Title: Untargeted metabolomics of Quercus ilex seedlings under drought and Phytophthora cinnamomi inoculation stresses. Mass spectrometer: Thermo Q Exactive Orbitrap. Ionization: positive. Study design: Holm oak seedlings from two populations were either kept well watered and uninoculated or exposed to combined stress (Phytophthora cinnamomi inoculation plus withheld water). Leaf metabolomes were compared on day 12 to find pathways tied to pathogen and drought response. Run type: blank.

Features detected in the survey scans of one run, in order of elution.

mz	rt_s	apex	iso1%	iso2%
649.4489	622	5.5e5	-	-
693.4749	622	3.0e5	-	-
539.4147	622	2.5e5	-	-
276.2294	622	6.6e5	-	-
352.2452	622	3.9e5	-	-
497.3184	622	3.8e5	-	-
439.1494	622	3.5e5	-	-
429.1974	622	3.1e5	-	-
133.0394	622	2.6e5	-	-
136.9308	622	2.2e5	-	-
425.2141	622	1.9e5	-	-
357.1462	622	4.9e5	-	-
333.2994	622	3.1e5	-	-
254.2475	622	3.1e5	-	-
71.9880	622	1.9e5	-	-
218.9938	623	2.3e5	-	-
340.3933	623	5.3e5	-	-
453.7939	623	4.1e5	-	-
664.4678	623	3.4e5	-	-
384.7750	623	2.4e5	-	-
171.0260	623	2.2e5	-	-
450.8143	623	4.5e5	-	-
289.2733	623	3.2e5	-	-
475.3051	624	6.5e5	47	-
751.5168	624	4.1e5	-	-
469.3135	624	2.8e5	-	-
349.2132	624	2.6e5	-	-
201.0366	624	2.6e5	-	-
795.5431	624	2.0e5	-	-
166.0641	624	2.6e5	-	-
237.0738	624	2.2e5	-	-
277.2134	624	1.8e6	-	-
179.0700	624	1.6e6	-	-
161.0593	624	9.3e5	-	-
291.1951	624	7.7e5	-	-
329.1506	624	6.0e5	-	-
255.2315	624	4.6e5	-	-
133.0392	624	2.5e5	-	-
571.4601	624	2.5e5	-	-
472.8276	625	4.8e5	-	-
